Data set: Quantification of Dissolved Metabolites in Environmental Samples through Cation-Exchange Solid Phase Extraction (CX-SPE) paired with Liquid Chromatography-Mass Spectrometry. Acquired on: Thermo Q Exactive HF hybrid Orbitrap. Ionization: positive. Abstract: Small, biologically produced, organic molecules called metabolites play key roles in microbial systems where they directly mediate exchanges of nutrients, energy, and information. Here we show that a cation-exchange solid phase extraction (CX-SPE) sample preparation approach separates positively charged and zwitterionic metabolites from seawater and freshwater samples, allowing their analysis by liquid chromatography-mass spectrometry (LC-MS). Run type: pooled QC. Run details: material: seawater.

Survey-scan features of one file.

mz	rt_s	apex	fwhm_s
354.051	576	1.7e4	6
369.102	577	2.2e4	5
194.997	578	3.4e4	165
130.134	579	5.0e4	7
183.124	579	3.0e4	7
445.667	579	3.0e4	7
279.159	579	2.1e4	18
504.125	579	2.1e4	8
452.217	579	2.1e4	7
112.039	579	2.0e4	12
182.092	579	2.0e4	9
108.081	579	1.9e4	10
164.971	580	2.9e4	62
175.108	580	2.5e4	10
216.067	580	2.2e4	7
179.064	580	2.1e4	9
532.721	580	2.1e4	12
263.112	581	3.5e4	9
158.081	581	3.3e4	104
355.934	581	3.1e4	90
227.146	581	2.6e4	39
112.062	582	1.1e5	8
413.988	582	9.3e4	217
169.986	582	2.5e4	10
148.004	582	2.5e4	11
219.047	582	2.2e4	13
85.051	582	2.1e4	6
149.060	582	2.0e4	8
398.125	582	1.7e4	9
119.040	582	1.7e4	8
96.056	583	6.8e4	16
251.055	583	5.1e4	90
275.992	583	4.9e4	11
487.079	583	4.0e4	8
142.637	583	3.8e4	7
120.056	583	3.5e4	20
143.528	583	3.3e4	5
212.901	583	2.7e4	48
348.134	583	2.6e4	9
115.964	583	2.5e4	8
166.087	583	1.9e4	12
161.082	583	1.8e4	4
115.123	583	1.7e4	8
133.099	584	3.7e4	11
449.338	584	2.8e4	88
198.149	584	2.3e4	70
88.076	585	2.0e5	316
451.115	585	1.9e5	12
102.055	585	1.0e5	10
152.029	585	6.9e4	11
174.011	585	6.6e4	13
124.041	585	2.8e4	16
139.988	586	7.7e4	172
68.050	586	4.6e4	13
678.996	586	3.7e4	55
224.100	586	2.8e4	34
70.041	586	2.7e4	15
154.086	586	2.3e4	26
106.053	587	4.5e4	8
385.099	587	4.1e4	10
129.041	587	4.0e4	15
141.983	587	3.5e4	65
142.123	587	2.5e4	159
157.134	587	2.0e4	7
173.092	587	2.0e4	6
353.207	587	1.7e4	14
104.107	588	1.1e5	27
105.045	588	8.1e4	7
161.038	588	6.2e4	8
136.022	588	5.9e4	139
540.231	588	2.0e4	8
252.138	588	1.9e4	27
587.248	588	1.8e4	14
411.989	589	1.9e5	259
229.072	589	2.0e4	22
180.113	589	1.8e4	11
148.112	589	1.8e4	23
244.079	590	6.8e4	13
133.064	590	3.5e4	39
315.158	590	2.8e4	13
88.022	591	2.1e4	27
469.705	592	2.9e4	75
89.060	592	2.7e4	17
204.087	593	5.5e4	24
658.247	593	5.0e4	18
128.071	593	2.5e4	53
120.081	593	1.8e4	14
86.097	593	1.8e5	28
447.159	593	1.4e5	23
178.986	593	5.2e4	176
187.144	593	4.6e4	18
131.126	593	2.9e4	60
111.017	593	2.6e4	5
349.994	593	2.6e4	43
91.095	593	2.4e4	31
222.112	593	2.1e4	12
134.118	593	1.8e4	10
89.035	594	1.7e5	9
438.141	594	7.4e4	9
230.248	594	3.4e4	91
222.097	594	2.9e4	13
275.091	594	2.3e4	90
273.147	594	2.0e4	19
169.002	594	2.0e4	63
561.209	594	1.8e4	10
151.062	595	2.4e4	11
239.149	595	1.9e4	84
120.066	596	1.3e5	9
425.177	596	8.0e4	21
353.043	596	2.8e4	7
279.159	596	2.6e4	18
113.046	596	2.3e4	40
315.301	596	2.0e4	26
114.055	596	2.0e4	8
180.160	597	2.5e4	124
93.034	597	2.2e4	88
170.129	597	2.0e4	20
121.076	597	1.8e4	4
209.013	598	3.5e4	167
467.147	598	3.4e4	98
407.050	598	2.3e4	37
448.163	598	2.3e4	10
210.113	598	1.7e4	7
431.014	599	9.0e4	217
193.002	599	7.6e4	161
163.110	599	6.3e4	13
156.991	599	4.5e4	139
126.078	599	3.8e4	194
124.041	599	3.0e4	16
246.134	599	2.5e4	53
275.278	599	2.1e4	10
133.063	599	2.1e4	6
122.060	599	1.9e4	8
102.092	600	2.0e5	63
429.016	600	2.0e5	261
207.018	600	9.3e4	178
105.045	600	9.0e4	14
539.227	600	6.3e4	69
106.053	600	4.7e4	12
103.039	600	3.2e4	11
256.984	600	2.7e4	46
149.060	600	1.8e4	20
351.991	600	1.7e4	8
312.276	601	3.0e4	143
466.991	601	2.8e4	32
100.040	601	2.3e4	32
180.102	601	2.1e4	24
335.158	601	2.0e4	32
88.096	601	1.9e4	10
115.051	601	1.7e4	19
245.150	601	1.7e4	10
474.144	602	3.2e4	30
227.140	602	2.9e4	28
261.121	602	2.6e4	61
313.996	602	2.2e4	153
155.082	602	1.7e4	7
97.065	602	1.7e4	12
368.600	602	1.7e4	7
405.200	603	1.2e5	223
456.027	603	7.5e4	164
136.047	603	6.6e4	11
63.027	603	4.7e4	11
368.037	603	4.1e4	9
124.041	603	3.3e4	12
147.115	603	2.9e4	9
504.124	603	2.6e4	25
442.274	603	2.5e4	84
170.093	603	2.5e4	23
152.118	603	2.5e4	33
384.221	603	2.4e4	59
175.108	603	2.3e4	69
302.305	603	2.3e4	39
102.075	603	2.1e4	7
399.347	603	2.0e4	37
160.133	604	9.8e4	13
128.057	604	6.2e4	10
216.096	604	2.8e4	65
314.018	604	2.8e4	195
448.193	604	2.8e4	41
158.986	604	2.1e4	14
140.986	604	2.0e4	31
179.093	604	1.9e4	16
64.016	605	9.6e4	319
87.045	605	6.8e4	15
105.045	606	9.2e4	5
223.038	606	2.8e4	6
165.991	607	2.5e4	125
228.056	607	2.0e4	7
272.134	607	5.8e4	10
293.063	607	3.6e4	12
112.040	607	2.0e4	8
200.968	607	1.8e4	6
137.071	607	1.8e4	38
488.178	608	9.8e4	11
401.124	608	5.0e4	21
369.101	608	2.6e4	39
105.045	610	8.9e4	9
161.092	610	7.9e4	14
226.122	610	6.6e4	111
475.705	610	2.5e4	9
